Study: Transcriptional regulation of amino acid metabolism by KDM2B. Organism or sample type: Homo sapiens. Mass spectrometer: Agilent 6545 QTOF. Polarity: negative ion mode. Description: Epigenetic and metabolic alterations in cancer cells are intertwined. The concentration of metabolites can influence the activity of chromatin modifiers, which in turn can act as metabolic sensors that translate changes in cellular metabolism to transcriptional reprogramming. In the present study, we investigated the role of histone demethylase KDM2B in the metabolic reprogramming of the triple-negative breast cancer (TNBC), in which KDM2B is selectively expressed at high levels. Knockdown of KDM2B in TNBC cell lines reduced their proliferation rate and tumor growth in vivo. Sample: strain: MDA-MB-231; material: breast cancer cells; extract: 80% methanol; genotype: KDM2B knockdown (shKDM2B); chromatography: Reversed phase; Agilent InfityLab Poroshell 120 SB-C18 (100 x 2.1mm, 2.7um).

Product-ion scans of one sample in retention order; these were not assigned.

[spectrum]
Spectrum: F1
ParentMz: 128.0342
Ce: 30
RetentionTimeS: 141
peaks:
(128.0343 1000)
(71.9263 288)
(86.7785 163)
(72.8133 159)
(65.6805 156)
(54.3912 156)
(84.2416 141)

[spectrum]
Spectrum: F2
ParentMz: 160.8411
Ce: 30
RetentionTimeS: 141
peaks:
(160.8403 1000)
(101.0036 885)
(100.0078 198)
(72.9915 134)
(85.0281 83)
(99.0434 67)
(131.0336 53)
(58.9931 48)
(115.0190 46)
(71.0123 42)
(113.0225 38)

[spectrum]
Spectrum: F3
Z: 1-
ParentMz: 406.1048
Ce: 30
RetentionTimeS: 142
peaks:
(103.9191 1000)
(87.9238 429)
(217.0026 274)
(107.9504 159)
(151.9406 148)
(122.9980 139)
(295.7332 136)
(84.8729 129)
(197.2027 123)
(55.9671 122)
(54.9846 118)

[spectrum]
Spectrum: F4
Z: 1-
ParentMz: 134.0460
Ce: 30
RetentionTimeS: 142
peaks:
(134.0467 1000)
(75.0074 159)
(107.0350 135)
(123.1301 65)
(92.0242 59)

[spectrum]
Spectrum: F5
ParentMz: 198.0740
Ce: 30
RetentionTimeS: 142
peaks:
(162.8380 1000)
(130.0857 661)
(160.8405 340)
(88.0388 101)
(78.9575 75)
(142.9456 51)

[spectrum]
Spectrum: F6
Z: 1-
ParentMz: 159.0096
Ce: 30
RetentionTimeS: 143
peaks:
(159.0103 1000)
(101.0037 178)
(100.0078 55)
(130.9825 27)
(72.9916 22)
(115.0202 12)
(121.0546 10)
(83.0086 9)

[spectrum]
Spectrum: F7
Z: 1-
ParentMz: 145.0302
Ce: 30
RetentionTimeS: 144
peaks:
(145.0300 1000)
(87.0244 231)
(101.0036 219)
(123.1482 63)
(85.8717 62)

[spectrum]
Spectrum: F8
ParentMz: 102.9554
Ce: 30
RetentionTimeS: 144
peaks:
(59.0126 1000)
(70.9403 361)
(97.0345 190)

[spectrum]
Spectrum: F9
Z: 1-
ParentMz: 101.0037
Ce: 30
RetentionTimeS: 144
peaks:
(101.0037 1000)
(72.0747 106)
(69.8136 64)

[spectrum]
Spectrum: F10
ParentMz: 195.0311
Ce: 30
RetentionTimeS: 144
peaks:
(160.8403 1000)
(96.9683 50)
(130.9909 48)
(89.0036 45)

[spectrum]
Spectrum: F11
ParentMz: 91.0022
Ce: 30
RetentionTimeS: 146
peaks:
(72.9916 1000)
(71.8702 800)
(63.8728 493)

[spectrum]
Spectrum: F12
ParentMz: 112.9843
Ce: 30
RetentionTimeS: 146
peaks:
(68.9942 1000)
(112.9837 44)

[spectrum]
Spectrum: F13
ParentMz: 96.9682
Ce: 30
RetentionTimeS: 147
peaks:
(78.9574 1000)

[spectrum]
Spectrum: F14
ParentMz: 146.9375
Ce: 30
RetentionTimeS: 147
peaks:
(102.9472 1000)
(68.9258 933)
(101.0036 890)
(67.0809 821)

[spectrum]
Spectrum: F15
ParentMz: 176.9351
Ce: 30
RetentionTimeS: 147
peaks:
(101.0036 1000)
(78.9574 993)
(176.9346 510)
(158.9246 394)
(146.0257 384)
(133.0308 174)
(175.0037 174)
(100.0077 133)
(141.8676 72)
(131.0152 60)

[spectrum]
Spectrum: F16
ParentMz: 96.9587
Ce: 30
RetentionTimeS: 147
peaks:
(78.9574 1000)
(96.9584 664)

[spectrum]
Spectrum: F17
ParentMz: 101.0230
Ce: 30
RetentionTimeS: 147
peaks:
(72.9479 1000)
(54.9548 827)
(52.7636 789)

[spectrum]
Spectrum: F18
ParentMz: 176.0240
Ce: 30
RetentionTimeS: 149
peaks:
(101.0036 1000)
(78.9575 807)
(146.0259 759)
(158.9249 318)
(100.0078 279)
(146.9593 198)
(133.0294 150)
(72.9917 101)
(145.0286 98)
(131.0137 95)
(132.0337 72)
(174.0091 60)
(75.0074 57)
(117.0354 45)

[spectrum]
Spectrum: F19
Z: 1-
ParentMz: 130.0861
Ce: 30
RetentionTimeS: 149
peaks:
(130.0856 1000)
(71.6891 42)
(113.1959 23)
(74.3342 22)
(51.5101 20)
(78.0293 17)
(59.1158 17)

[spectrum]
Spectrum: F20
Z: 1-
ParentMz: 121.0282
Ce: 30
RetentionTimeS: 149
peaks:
(121.0282 1000)
(70.9833 66)
(97.7611 35)
(108.6549 35)
(94.1087 34)
(102.2582 34)
(53.1342 31)
(93.3889 29)

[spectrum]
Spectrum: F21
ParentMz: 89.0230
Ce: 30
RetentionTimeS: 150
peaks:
(89.0233 1000)
(87.0075 24)
(71.0123 24)
(60.9915 10)
(53.9585 10)

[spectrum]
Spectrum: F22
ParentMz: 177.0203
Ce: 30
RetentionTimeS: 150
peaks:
(101.0036 1000)
(78.9574 859)
(146.0259 343)
(158.9247 316)
(133.0295 180)
(175.0040 165)
(100.0077 129)
(131.0152 72)
(141.8673 45)

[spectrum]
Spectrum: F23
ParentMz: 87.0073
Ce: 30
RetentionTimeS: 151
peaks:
(87.0075 1000)
(72.6733 292)
(50.0677 230)
(83.2285 226)
(85.4386 193)

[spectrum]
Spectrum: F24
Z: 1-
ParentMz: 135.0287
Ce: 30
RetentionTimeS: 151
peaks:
(135.0280 1000)
(75.0074 878)
(72.9473 737)

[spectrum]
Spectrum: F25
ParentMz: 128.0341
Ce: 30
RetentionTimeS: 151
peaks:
(69.7097 1000)
(128.0345 875)
(97.7153 218)
(104.8150 113)

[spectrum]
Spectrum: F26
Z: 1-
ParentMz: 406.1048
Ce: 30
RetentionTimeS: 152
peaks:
(103.9188 1000)
(87.9238 442)
(217.0026 335)
(160.1480 131)
(243.8306 107)

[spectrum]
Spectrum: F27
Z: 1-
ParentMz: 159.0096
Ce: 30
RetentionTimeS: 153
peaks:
(159.0103 1000)
(101.0035 172)
(100.0077 64)
(130.9825 29)
(61.9871 11)
(97.0644 11)
(59.0125 10)
(129.8692 10)
(144.9258 9)
(142.0036 9)
(76.9067 8)
(122.9915 8)

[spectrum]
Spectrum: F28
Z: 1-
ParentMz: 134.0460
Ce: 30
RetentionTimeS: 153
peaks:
(134.0466 1000)
(71.4485 158)
(75.0074 123)
(107.0350 77)
(56.4427 60)
(75.2663 57)
(119.4277 55)

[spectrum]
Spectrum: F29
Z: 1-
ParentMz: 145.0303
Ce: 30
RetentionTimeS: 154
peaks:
(145.0302 1000)
(87.0244 260)
(101.0036 225)
(71.3204 119)
(98.4737 56)
(96.5720 56)

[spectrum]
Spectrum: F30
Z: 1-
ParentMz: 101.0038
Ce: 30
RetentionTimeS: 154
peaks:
(101.0035 1000)
(70.9374 214)
(50.8472 78)
